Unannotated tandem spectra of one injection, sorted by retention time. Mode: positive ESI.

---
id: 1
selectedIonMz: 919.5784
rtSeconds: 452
peak_mz: [919.579,863.516,864.517,123.041,209.077,917.486,197.079,789.440,195.099]
y: [1.000,0.026,0.013,0.009,0.007,0.007,0.007,0.005,0.005]

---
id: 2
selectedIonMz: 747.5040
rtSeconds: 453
peak_mz: [747.504,745.488,691.439,123.039,385.184,255.123,237.110,692.445,693.462,443.228,197.078,223.093,403.193,209.076,195.098,745.387,181.084,369.185,137.056,253.102,313.163,193.083]
y: [1.000,0.116,0.033,0.027,0.018,0.018,0.016,0.016,0.015,0.015,0.015,0.014,0.013,0.012,0.012,0.012,0.012,0.011,0.011,0.011,0.011,0.010]

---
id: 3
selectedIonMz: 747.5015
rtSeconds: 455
peak_mz: [747.502,745.487,181.082,385.180,137.056,237.109,123.040,693.451,329.156,691.434,197.077,195.096,255.119,443.217,179.066,223.094,209.077,745.593,387.193,267.117,179.104,253.105]
y: [1.000,0.133,0.049,0.043,0.042,0.040,0.038,0.037,0.036,0.033,0.030,0.028,0.028,0.027,0.026,0.025,0.023,0.022,0.022,0.022,0.020,0.020]

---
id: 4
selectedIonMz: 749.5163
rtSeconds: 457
peak_mz: [749.517,747.502,123.040,693.458,197.077,137.056,181.080,329.153,223.094,209.079,255.120,195.096,387.191,295.149,694.455,691.441,253.100,403.202,747.403,425.212,179.103,193.082]
y: [1.000,0.258,0.033,0.023,0.022,0.021,0.020,0.019,0.018,0.018,0.017,0.017,0.016,0.015,0.013,0.013,0.013,0.012,0.011,0.011,0.011,0.010]

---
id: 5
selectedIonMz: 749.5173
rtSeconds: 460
peak_mz: [749.516,747.505,137.055,209.078,123.039,195.097,693.459,369.190,237.108,197.079,403.194,387.199,223.091,267.117,341.156,193.082,329.154,255.117,385.181,443.220,694.465,415.195]
y: [1.000,0.163,0.049,0.037,0.037,0.037,0.034,0.030,0.025,0.024,0.023,0.022,0.021,0.020,0.019,0.018,0.017,0.016,0.016,0.016,0.015,0.015]

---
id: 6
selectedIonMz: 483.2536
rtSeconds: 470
peak_mz: [237.108,123.041,137.056,223.095,177.088,181.084,209.078,195.099,122.096,277.139,483.259,295.151,255.120,481.237,235.128,121.060,165.052,267.117,239.086,179.104,164.079,209.113]
y: [1.000,0.996,0.772,0.740,0.717,0.717,0.679,0.609,0.578,0.562,0.533,0.524,0.506,0.451,0.450,0.424,0.410,0.401,0.368,0.363,0.351,0.350]

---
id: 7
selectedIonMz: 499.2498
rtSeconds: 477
peak_mz: [123.040,237.109,255.120,181.081,195.098,223.093,193.082,235.130,137.056,179.065,121.060,251.126,267.118,209.076,197.077,237.146,295.147,253.107,293.134,309.170,499.253,283.113]
y: [1.000,0.664,0.548,0.480,0.452,0.446,0.442,0.410,0.375,0.375,0.326,0.292,0.283,0.281,0.275,0.253,0.250,0.241,0.239,0.226,0.178,0.172]

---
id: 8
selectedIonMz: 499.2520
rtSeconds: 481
peak_mz: [181.083,123.039,255.120,237.108,137.057,267.118,195.098,253.107,121.062,223.094,295.156,197.080,309.168,251.127,179.068,325.162,307.150,193.084,497.276,235.131,209.077,221.112]
y: [1.000,0.796,0.656,0.643,0.588,0.576,0.445,0.402,0.398,0.367,0.349,0.348,0.315,0.310,0.298,0.292,0.290,0.282,0.256,0.248,0.229,0.223]

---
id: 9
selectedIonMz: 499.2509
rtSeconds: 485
peak_mz: [123.040,181.083,237.108,255.119,137.056,251.126,195.099,223.096,295.153,209.076,121.061,253.103,197.077,311.143,367.170,309.168,179.067,235.128,239.123,179.102,221.114,249.110]
y: [1.000,0.885,0.783,0.683,0.512,0.509,0.487,0.431,0.379,0.377,0.351,0.349,0.333,0.304,0.297,0.296,0.288,0.271,0.271,0.245,0.235,0.235]

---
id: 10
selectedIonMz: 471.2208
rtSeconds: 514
peak_mz: [209.077,123.041,181.083,193.082,469.238,137.056,255.123,207.102,267.119,197.078,183.063,311.143,223.093,471.217,251.129,237.109,121.060,125.020,210.080,263.120,341.155,181.045]
y: [1.000,0.862,0.806,0.652,0.499,0.490,0.480,0.427,0.427,0.418,0.404,0.392,0.390,0.360,0.347,0.344,0.326,0.296,0.271,0.265,0.261,0.259]

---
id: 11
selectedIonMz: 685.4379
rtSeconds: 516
peak_mz: [685.438]
y: [1.000]

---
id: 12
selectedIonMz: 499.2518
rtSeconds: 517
peak_mz: [237.107,181.082,123.039,255.119,223.093,209.080,497.250,295.148,253.105,267.120,179.067,193.082,179.103,239.125,311.145,297.132,253.144,293.173,325.165,181.048,251.123,125.020]
y: [1.000,0.870,0.797,0.657,0.618,0.543,0.525,0.520,0.493,0.470,0.452,0.442,0.418,0.416,0.374,0.369,0.345,0.325,0.317,0.309,0.306,0.301]

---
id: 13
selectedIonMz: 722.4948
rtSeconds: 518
peak_mz: [685.438,686.440,551.329,607.393,495.266,663.455,552.334,608.398,664.458,496.270,439.204]
y: [1.000,0.212,0.132,0.118,0.113,0.078,0.050,0.049,0.035,0.032,0.021]

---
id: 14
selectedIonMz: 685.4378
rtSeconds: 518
peak_mz: [685.438]
y: [1.000]

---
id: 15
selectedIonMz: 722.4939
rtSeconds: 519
peak_mz: [685.438,686.441,551.331,495.267,607.393,663.457,552.333,496.272,664.461,608.394,439.206]
y: [1.000,0.196,0.113,0.104,0.083,0.051,0.036,0.028,0.027,0.027,0.024]

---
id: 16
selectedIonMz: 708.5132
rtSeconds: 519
peak_mz: [551.330,607.392,495.267,663.460,608.396,123.041,664.462,552.336,496.271,209.079,387.196,237.106,181.083,137.057,329.153,295.151,223.092,195.100,122.097,255.122,385.184,193.080]
y: [1.000,0.827,0.676,0.565,0.384,0.349,0.343,0.283,0.271,0.259,0.255,0.233,0.218,0.208,0.195,0.177,0.173,0.168,0.166,0.156,0.154,0.154]

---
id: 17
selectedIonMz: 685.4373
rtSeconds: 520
peak_mz: [685.438,123.040,329.155,209.079,181.084,195.098,369.187,255.120,325.161,381.189,197.080,137.056,267.122,295.150,311.144,251.127,253.107,237.112,323.145,253.137,341.154,193.082]
y: [1.000,0.032,0.025,0.025,0.020,0.019,0.018,0.018,0.017,0.017,0.016,0.015,0.015,0.014,0.013,0.013,0.012,0.011,0.011,0.011,0.011,0.011]

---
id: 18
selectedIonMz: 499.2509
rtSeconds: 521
peak_mz: [123.039,255.119,237.112,137.055,295.151,181.083,267.122,209.077,223.093,179.067,179.107,253.105,183.064,193.082,253.140,121.062,125.019,239.128,195.096,235.128,124.047,138.065]
y: [1.000,0.938,0.731,0.586,0.536,0.499,0.459,0.448,0.436,0.432,0.389,0.368,0.360,0.349,0.346,0.343,0.324,0.317,0.300,0.294,0.286,0.284]

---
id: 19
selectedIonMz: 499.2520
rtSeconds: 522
peak_mz: [123.039,181.083,195.099,179.067,137.057,295.154,223.094,237.109,209.078,255.120,251.127,177.088,193.082,309.168,179.104,121.060,163.071,497.268,197.078,253.140,235.129,499.249]
y: [1.000,0.704,0.693,0.614,0.552,0.489,0.470,0.461,0.458,0.457,0.409,0.407,0.404,0.390,0.355,0.341,0.334,0.313,0.310,0.304,0.272,0.258]

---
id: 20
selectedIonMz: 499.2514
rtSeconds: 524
peak_mz: [123.040,181.083,237.110,255.122,137.058,209.078,197.077,295.150,251.129,163.072,309.170,499.254,267.121,195.098,179.065,179.103,269.136,283.115,311.147,183.061,253.104,325.161]
y: [1.000,0.683,0.608,0.526,0.508,0.462,0.433,0.396,0.388,0.341,0.311,0.300,0.274,0.269,0.245,0.230,0.222,0.222,0.217,0.208,0.207,0.207]

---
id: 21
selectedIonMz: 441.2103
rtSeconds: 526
peak_mz: [123.040,237.109,251.125,209.078,181.082,267.122,255.120,441.214,121.060,195.097,237.148,193.082,439.234,183.062,137.057,179.064,311.143,223.094,125.019,197.079,164.081,239.087]
y: [1.000,0.941,0.769,0.681,0.645,0.593,0.561,0.559,0.520,0.517,0.490,0.479,0.477,0.460,0.458,0.412,0.404,0.399,0.302,0.302,0.267,0.260]

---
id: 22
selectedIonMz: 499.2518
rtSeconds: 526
peak_mz: [123.041,181.086,137.057,255.121,237.108,195.099,295.153,251.127,223.092,499.250,193.082,497.272,267.118,209.076,253.105,197.080,121.061,164.078,281.135,183.060,309.164,367.174]
y: [1.000,0.740,0.691,0.583,0.540,0.522,0.466,0.430,0.368,0.365,0.353,0.343,0.341,0.321,0.318,0.278,0.275,0.272,0.269,0.258,0.232,0.219]

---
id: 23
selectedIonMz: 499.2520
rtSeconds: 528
peak_mz: [123.040,137.056,195.097,255.121,237.112,181.083,209.077,179.069,193.083,235.129,251.127,223.095,295.152,293.140,239.128,497.273,369.186,179.099,267.120,311.147,499.249,197.077]
y: [1.000,0.571,0.495,0.478,0.459,0.459,0.412,0.410,0.404,0.365,0.349,0.298,0.279,0.273,0.253,0.244,0.242,0.227,0.226,0.223,0.220,0.211]

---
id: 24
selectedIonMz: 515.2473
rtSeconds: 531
peak_mz: [123.041,181.084,255.120,209.076,513.273,195.099,197.077,137.056,267.123,179.068,179.105,295.152,183.060,237.110,193.082,311.146,269.135,121.060,251.129,211.095,325.164,223.091]
y: [1.000,0.690,0.495,0.470,0.450,0.405,0.404,0.385,0.360,0.354,0.351,0.340,0.333,0.319,0.282,0.262,0.255,0.252,0.237,0.206,0.189,0.182]

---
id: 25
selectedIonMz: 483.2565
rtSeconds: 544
peak_mz: [123.041,181.084,237.108,193.084,209.078,483.262,295.154,235.130,223.094,197.078,195.099,122.097,137.056,481.242,121.060,249.109,325.158,351.178,353.191,205.082,253.107,165.052]
y: [1.000,0.524,0.518,0.394,0.389,0.373,0.353,0.338,0.327,0.301,0.291,0.267,0.267,0.258,0.242,0.230,0.224,0.215,0.211,0.210,0.207,0.201]

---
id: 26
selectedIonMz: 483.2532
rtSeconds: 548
peak_mz: [123.040,237.108,181.082,137.055,209.076,255.119,179.065,295.153,251.124,223.092,235.131,481.246,197.075,353.192,221.115,121.062,179.102,481.275,483.259,193.082,122.093,138.063]
y: [1.000,0.619,0.382,0.363,0.361,0.361,0.347,0.345,0.322,0.287,0.287,0.269,0.254,0.246,0.245,0.243,0.220,0.217,0.217,0.205,0.199,0.195]

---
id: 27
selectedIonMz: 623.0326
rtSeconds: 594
peak_mz: [623.034,540.006,477.988,558.018,541.010,455.983,393.971,475.995,415.970,351.956,394.974,331.950,290.923,476.993,413.972,353.955,457.984,391.974,352.955,288.929,520.009,289.941]
y: [1.000,0.799,0.233,0.206,0.164,0.155,0.123,0.116,0.091,0.084,0.069,0.066,0.048,0.046,0.045,0.044,0.040,0.040,0.039,0.037,0.036,0.035]

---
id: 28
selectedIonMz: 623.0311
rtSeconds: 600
peak_mz: [623.030,540.005,558.017,477.987,455.985,393.970,475.997,541.005,331.951,478.988,415.971,351.957,413.974,457.989,204.971,269.932,560.032,274.926,309.955,265.945,290.924,373.969]
y: [1.000,0.925,0.281,0.277,0.197,0.146,0.109,0.095,0.082,0.079,0.074,0.068,0.062,0.057,0.054,0.050,0.047,0.046,0.046,0.043,0.042,0.040]

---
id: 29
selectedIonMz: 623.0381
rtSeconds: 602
peak_mz: [540.010,623.035,477.996,558.026,455.992,393.970,541.012,415.977,413.975,475.995,351.965,291.939,353.956,269.938,287.952,478.985,267.941,520.014,559.021,560.028,373.964,289.944]
y: [1.000,0.929,0.372,0.358,0.270,0.206,0.193,0.172,0.152,0.150,0.147,0.094,0.087,0.076,0.073,0.066,0.061,0.061,0.060,0.059,0.057,0.056]

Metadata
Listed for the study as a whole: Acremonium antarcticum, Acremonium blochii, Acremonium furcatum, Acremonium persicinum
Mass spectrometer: impact HD
Preparation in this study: Fungi grown on Cheerios-based medium, extracted, analysed by LC-MS/MS on a Bruker impact HD QTOF.
Method: LC-MS/MS, Bruker impact HD
Medium: Cheerios-based medium
Title: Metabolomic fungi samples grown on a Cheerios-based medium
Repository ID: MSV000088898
